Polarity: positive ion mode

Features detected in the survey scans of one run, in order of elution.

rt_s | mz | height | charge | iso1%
422 | 522.323 | 1.3e4 | 2 | 58
422 | 556.442 | 5.3e3 | 1 | 33
422 | 782.566 | 4.3e3 | - | -
422 | 291.169 | 8.4e3 | - | -
423 | 323.638 | 1.4e4 | 2 | 29
423 | 646.280 | 1.1e4 | 1 | 54
423 | 184.073 | 7.4e3 | - | -
423 | 554.335 | 7.2e3 | 2 | 78
423 | 332.631 | 6.8e3 | - | -
423 | 315.650 | 6.5e3 | 1 | 26
423 | 303.194 | 6.4e3 | 2 | 44
423 | 530.382 | 5.7e3 | 1 | 22
423 | 311.162 | 5.7e3 | 2 | 36
423 | 630.305 | 5.2e3 | - | -
423 | 291.681 | 5.1e3 | 2 | 40
423 | 506.360 | 2.7e4 | 1 | 25
423 | 631.328 | 2.1e4 | 1 | 24
423 | 625.313 | 1.5e4 | - | -
423 | 282.673 | 1.5e4 | 2 | 37
423 | 526.025 | 1.3e4 | - | -
423 | 592.346 | 1.1e4 | 1 | 42
423 | 626.304 | 8.5e3 | - | -
423 | 552.332 | 8.2e3 | 2 | 49
423 | 535.362 | 7.9e3 | - | -
423 | 294.187 | 7.5e3 | 2 | 53
423 | 614.337 | 7.3e3 | 1 | 32
423 | 546.779 | 6.4e3 | - | -
423 | 530.375 | 5.6e3 | 1 | 23
423 | 290.669 | 3.0e4 | - | -
423 | 535.355 | 7.5e3 | 2 | 84
423 | 283.657 | 4.2e3 | - | -
424 | 735.418 | 4.9e3 | 1 | 50
424 | 512.414 | 5.8e3 | 1 | 29
425 | 215.092 | 4.6e3 | - | -
425 | 725.555 | 4.6e3 | - | -
425 | 468.388 | 4.7e3 | 1 | 34
426 | 225.911 | 9.1e3 | - | -
426 | 143.958 | 6.0e3 | - | -
427 | 184.003 | 4.7e3 | - | -
427 | 229.139 | 5.2e3 | - | -
427 | 385.292 | 5.0e3 | - | -
427 | 261.130 | 5.0e3 | - | -
427 | 441.297 | 2.0e4 | 1 | 24
427 | 297.241 | 5.8e3 | - | -
427 | 450.293 | 4.5e3 | - | -
428 | 508.340 | 2.3e4 | 1 | 24
428 | 329.267 | 5.0e3 | - | -
428 | 413.218 | 6.8e3 | - | -
428 | 489.359 | 5.7e3 | - | -
428 | 371.268 | 4.4e3 | - | -
429 | 572.369 | 2.6e4 | 1 | 28
429 | 311.256 | 9.0e3 | 1 | 20
429 | 237.219 | 6.2e3 | - | -
429 | 184.111 | 5.8e3 | 2 | 24
429 | 550.628 | 4.9e3 | - | -
429 | 294.670 | 1.9e4 | 2 | 32
429 | 706.521 | 5.0e3 | 1 | 43
429 | 634.340 | 4.7e3 | 1 | 37
429 | 475.282 | 5.6e3 | - | -
430 | 339.288 | 6.8e3 | - | -
430 | 450.311 | 5.6e3 | - | -
432 | 325.202 | 1.7e4 | 1 | 29
432 | 409.166 | 7.3e3 | 1 | 25
432 | 359.151 | 2.4e4 | 1 | 22
432 | 347.195 | 1.1e4 | 1 | 20
432 | 267.210 | 8.1e3 | - | -
432 | 357.148 | 6.4e3 | 1 | 28
432 | 388.392 | 5.3e3 | 1 | 33
433 | 285.221 | 2.6e4 | 1 | 20
433 | 485.263 | 1.0e4 | - | -
433 | 448.313 | 6.6e3 | - | -
433 | 504.278 | 2.9e4 | 1 | 24
433 | 461.235 | 2.0e4 | 1 | 20
433 | 522.249 | 1.1e4 | 1 | 30
433 | 808.581 | 7.4e3 | - | -
433 | 312.327 | 7.3e3 | - | -
433 | 253.652 | 5.9e3 | - | -
433 | 751.394 | 5.5e3 | 1 | 43
433 | 502.261 | 4.7e3 | - | -
433 | 807.571 | 4.4e3 | - | -
433 | 783.572 | 4.2e3 | - | -
433 | 567.278 | 4.2e3 | - | -
433 | 294.315 | 2.3e4 | 1 | 21
433 | 445.269 | 2.2e4 | 1 | 22
433 | 466.832 | 1.8e4 | 1 | 33
433 | 725.554 | 1.8e4 | - | -
433 | 546.345 | 7.1e3 | 1 | 26
433 | 484.249 | 6.3e3 | - | -
433 | 448.318 | 6.0e3 | - | -
433 | 485.806 | 5.8e3 | 1 | 20
433 | 534.302 | 4.7e3 | 1 | 37
433 | 392.291 | 4.4e3 | - | -
434 | 780.549 | 2.6e4 | 1 | 42
434 | 261.643 | 4.2e3 | - | -
434 | 312.324 | 7.2e3 | - | -
434 | 273.667 | 9.1e3 | 2 | 49
435 | 274.673 | 8.7e3 | 2 | 28
435 | 733.398 | 5.8e3 | 1 | 48
435 | 283.137 | 4.3e3 | - | -
435 | 379.282 | 4.7e3 | 1 | 29
436 | 485.112 | 2.6e4 | 1 | 41
436 | 445.120 | 4.8e3 | 1 | 38
436 | 282.281 | 5.5e3 | - | -
436 | 282.635 | 1.3e4 | - | -
436 | 564.262 | 1.1e4 | - | -
436 | 354.290 | 5.5e3 | - | -
436 | 428.335 | 5.4e3 | - | -
437 | 341.304 | 2.0e4 | 1 | 22
437 | 785.589 | 4.6e3 | - | -
437 | 317.178 | 1.2e4 | 1 | 21
437 | 335.151 | 7.9e3 | 1 | 21
438 | 785.582 | 4.9e3 | - | -
438 | 570.276 | 4.1e3 | 1 | 25
438 | 751.407 | 5.3e3 | - | -
438 | 229.139 | 5.2e3 | - | -
438 | 340.393 | 4.9e3 | - | -
439 | 493.324 | 1.8e4 | - | -
439 | 514.325 | 9.7e3 | - | -
439 | 494.354 | 5.7e3 | - | -
439 | 434.266 | 4.4e3 | - | -
439 | 261.130 | 5.3e3 | - | -
439 | 440.229 | 4.4e3 | - | -
439 | 263.237 | 2.3e4 | - | -
439 | 417.239 | 1.2e4 | - | -
439 | 355.284 | 9.1e3 | 1 | 33
439 | 534.389 | 6.4e3 | 1 | 20
439 | 215.093 | 4.8e3 | - | -
440 | 439.224 | 2.0e4 | - | -
440 | 337.272 | 1.9e4 | 1 | 21
440 | 377.265 | 1.8e4 | - | -
440 | 536.407 | 9.7e3 | - | -
440 | 125.082 | 8.8e3 | - | -
441 | 229.142 | 5.6e3 | - | -
442 | 99.513 | 9.4e3 | - | -
442 | 450.294 | 5.4e3 | - | -
442 | 311.254 | 4.5e3 | 1 | 23
442 | 217.104 | 7.4e3 | - | -
442 | 326.303 | 4.5e3 | - | -
443 | 419.255 | 4.4e3 | 1 | 26
443 | 166.106 | 4.2e3 | - | -
443 | 185.114 | 5.8e3 | - | -
443 | 472.361 | 5.4e3 | - | -
444 | 143.959 | 7.0e3 | - | -
444 | 229.139 | 5.5e3 | - | -
444 | 735.416 | 1.7e4 | 1 | 46
444 | 125.084 | 9.9e3 | - | -
444 | 263.237 | 7.4e3 | - | -
444 | 134.117 | 5.2e3 | - | -
444 | 184.985 | 8.5e3 | - | -
444 | 261.130 | 6.0e3 | - | -
444 | 428.334 | 5.9e3 | - | -
445 | 371.264 | 4.4e3 | 2 | 43
445 | 514.326 | 1.2e4 | - | -
445 | 494.352 | 7.8e3 | 1 | 21
446 | 125.087 | 9.9e3 | - | -
446 | 515.348 | 4.3e3 | - | -
447 | 603.529 | 4.4e3 | - | -
447 | 453.158 | 4.1e3 | 1 | 30
447 | 351.218 | 2.7e4 | 1 | 30
447 | 435.182 | 9.1e3 | 1 | 28
447 | 536.405 | 8.6e3 | - | -
447 | 735.391 | 6.7e3 | - | -
447 | 781.552 | 1.8e4 | - | -
447 | 329.574 | 1.5e4 | 1 | 11
447 | 293.226 | 1.5e4 | 1 | 25
447 | 717.413 | 7.0e3 | 1 | 44
447 | 259.170 | 6.1e3 | - | -
447 | 215.179 | 5.7e3 | - | -
447 | 389.177 | 5.6e3 | - | -
447 | 247.167 | 5.4e3 | - | -
447 | 128.062 | 4.9e3 | - | -
448 | 383.165 | 1.2e4 | 1 | 27
448 | 832.573 | 5.1e3 | 1 | 45
448 | 115.053 | 4.7e3 | - | -
448 | 518.357 | 4.5e3 | 1 | 26
448 | 452.171 | 4.4e3 | - | -
448 | 480.345 | 7.2e3 | 1 | 25
449 | 261.130 | 5.8e3 | - | -
449 | 354.284 | 4.6e3 | - | -
449 | 679.418 | 5.5e3 | 1 | 48
449 | 166.104 | 4.3e3 | - | -
450 | 229.142 | 5.7e3 | - | -
450 | 142.983 | 5.1e3 | - | -
450 | 332.332 | 1.5e4 | - | -
450 | 280.095 | 8.5e3 | - | -
450 | 310.310 | 7.9e3 | - | -
450 | 241.884 | 7.7e3 | - | -
450 | 77.038 | 5.5e3 | - | -
450 | 340.299 | 4.0e3 | - | -
451 | 343.286 | 6.9e3 | - | -
451 | 256.263 | 1.6e4 | - | -
451 | 149.082 | 5.3e3 | - | -
451 | 133.063 | 4.5e3 | - | -
451 | 182.961 | 4.0e3 | - | -
452 | 255.232 | 6.5e3 | - | -
452 | 334.205 | 5.7e3 | - | -
452 | 318.226 | 5.0e3 | - | -
452 | 293.176 | 4.3e3 | - | -
452 | 219.210 | 1.6e4 | 1 | 17
452 | 311.151 | 1.5e4 | - | -
